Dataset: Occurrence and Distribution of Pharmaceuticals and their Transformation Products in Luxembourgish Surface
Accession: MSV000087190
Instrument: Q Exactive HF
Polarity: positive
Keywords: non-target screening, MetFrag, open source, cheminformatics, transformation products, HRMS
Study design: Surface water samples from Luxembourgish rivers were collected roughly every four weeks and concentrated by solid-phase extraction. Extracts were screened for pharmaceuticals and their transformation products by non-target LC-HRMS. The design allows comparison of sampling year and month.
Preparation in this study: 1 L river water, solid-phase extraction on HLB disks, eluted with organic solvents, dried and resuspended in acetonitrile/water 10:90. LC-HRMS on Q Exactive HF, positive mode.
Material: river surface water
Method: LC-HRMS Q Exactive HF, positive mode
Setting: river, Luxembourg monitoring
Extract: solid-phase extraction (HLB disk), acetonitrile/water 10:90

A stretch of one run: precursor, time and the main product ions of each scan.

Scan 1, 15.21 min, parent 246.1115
strong (>30%): 174.0545 246.1120
medium (5-30%): 73.0649 200.1071 228.2325

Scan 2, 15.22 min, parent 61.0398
strong (>30%): 61.0650
medium (5-30%): 61.0109 61.0399
weak (<5%): 61.0873

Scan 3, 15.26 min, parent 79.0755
strong (>30%): 61.0109 63.9979
medium (5-30%): 62.0187

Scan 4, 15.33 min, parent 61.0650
strong (>30%): 61.0650
medium (5-30%): 61.0109 61.0399

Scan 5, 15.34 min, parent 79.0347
strong (>30%): 61.0108 63.9979
medium (5-30%): 62.0187

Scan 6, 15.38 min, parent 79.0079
strong (>30%): 61.0109 63.9979
medium (5-30%): 62.0187

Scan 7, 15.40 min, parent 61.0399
strong (>30%): 61.0651
medium (5-30%): 61.0109 61.0400

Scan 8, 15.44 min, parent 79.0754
strong (>30%): 61.0108 63.9979
medium (5-30%): 62.0187

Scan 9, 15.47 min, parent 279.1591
strong (>30%): 261.1491 279.1575
medium (5-30%): 71.0493 81.0700 95.0857 105.0701 107.0856 109.1014 121.1015 123.0806 133.1013 145.1013 149.0237 149.0963 159.1170 165.0913 173.1330 187.1123 187.1484 191.1069 201.0737 201.0907 201.1276 215.0891 215.1068 215.1435 219.1383 233.1180 233.1539 243.1379 247.1320 251.1430 261.0932 261.1117 261.1268 261.1851

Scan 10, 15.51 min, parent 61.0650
strong (>30%): 61.0651
medium (5-30%): 61.0110 61.0400

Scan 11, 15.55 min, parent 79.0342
strong (>30%): 61.0109 63.9979
medium (5-30%): 62.0187

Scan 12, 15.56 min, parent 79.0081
strong (>30%): 61.0109 63.9979
medium (5-30%): 62.0187

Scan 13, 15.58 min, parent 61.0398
strong (>30%): 61.0651
medium (5-30%): 61.0110 61.0400
weak (<5%): 61.0873

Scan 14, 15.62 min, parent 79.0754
strong (>30%): 61.0109 63.9979
medium (5-30%): 62.0187

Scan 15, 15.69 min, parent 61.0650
strong (>30%): 61.0651
medium (5-30%): 61.0109 61.0400

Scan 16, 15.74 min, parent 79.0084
strong (>30%): 61.0108 63.9979
medium (5-30%): 62.0187

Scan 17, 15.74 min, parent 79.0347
strong (>30%): 61.0108 63.9979
medium (5-30%): 62.0187

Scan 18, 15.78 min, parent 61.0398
strong (>30%): 61.0651
medium (5-30%): 61.0110 61.0400

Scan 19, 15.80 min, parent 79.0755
strong (>30%): 61.0109 63.9979
medium (5-30%): 62.0187

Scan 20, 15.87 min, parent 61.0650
strong (>30%): 61.0650
medium (5-30%): 61.0109 61.0399

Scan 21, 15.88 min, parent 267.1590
strong (>30%): 267.1578
medium (5-30%): 81.0701 95.0859 107.0858 109.1015 119.0858 121.1017 123.0807 133.1016 149.0965 161.1329 163.0583 175.1120 189.1280 189.1644 191.1436 195.1174 203.1435 207.1177 207.1387 211.1121 221.0971 221.1333 221.1536 225.0914 225.1274 231.1382 231.1750 235.0779 239.1437 249.0557 249.0926 249.1281 249.1488 249.1642 249.1856

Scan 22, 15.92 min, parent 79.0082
strong (>30%): 61.0108 63.9979
medium (5-30%): 62.0187

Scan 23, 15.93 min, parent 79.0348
strong (>30%): 61.0109 63.9979
medium (5-30%): 62.0187

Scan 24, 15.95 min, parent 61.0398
strong (>30%): 61.0650
medium (5-30%): 61.0109 61.0399
weak (<5%): 61.0873

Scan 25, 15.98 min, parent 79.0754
strong (>30%): 61.0109 63.9979
medium (5-30%): 62.0187

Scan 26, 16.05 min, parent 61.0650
strong (>30%): 61.0650
medium (5-30%): 61.0109 61.0399

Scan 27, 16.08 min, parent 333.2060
strong (>30%): 315.1588 315.1955 333.2041
medium (5-30%): 93.0703 95.0858 97.0651 107.0858 109.0651 109.1016 119.0860 121.1016 123.0808 133.1017 135.0809 137.0964 145.1019 147.1172 157.1018 159.1173 163.0757 165.0914 171.1173 173.1332 201.1279 215.1438 241.1598 245.1542 255.1391 269.1536 269.1901 273.1857 287.1652 287.2003 297.1488 297.1863 301.1443

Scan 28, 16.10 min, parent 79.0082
strong (>30%): 61.0109 63.9979
medium (5-30%): 62.0187

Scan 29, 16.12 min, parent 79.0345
strong (>30%): 61.0109 63.9979
medium (5-30%): 62.0187

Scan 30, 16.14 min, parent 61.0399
strong (>30%): 61.0651
medium (5-30%): 61.0109 61.0400

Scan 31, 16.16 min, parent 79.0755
strong (>30%): 61.0109 63.9979
medium (5-30%): 62.0187

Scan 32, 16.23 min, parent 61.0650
strong (>30%): 61.0650
medium (5-30%): 61.0109 61.0399

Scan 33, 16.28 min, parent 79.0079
strong (>30%): 61.0108 63.9979
medium (5-30%): 62.0187

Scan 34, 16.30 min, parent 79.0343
strong (>30%): 61.0108 63.9979
medium (5-30%): 62.0187

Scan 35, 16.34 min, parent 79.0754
strong (>30%): 61.0109 63.9979
medium (5-30%): 62.0187

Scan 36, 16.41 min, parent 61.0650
strong (>30%): 61.0651
medium (5-30%): 61.0109 61.0399

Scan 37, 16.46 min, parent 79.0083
strong (>30%): 61.0108 63.9979
medium (5-30%): 62.0187

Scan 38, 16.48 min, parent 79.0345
strong (>30%): 61.0109 63.9979
medium (5-30%): 62.0187

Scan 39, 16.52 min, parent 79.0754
strong (>30%): 61.0109 63.9979
medium (5-30%): 62.0187

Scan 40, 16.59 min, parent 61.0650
strong (>30%): 61.0650
medium (5-30%): 61.0109 61.0399
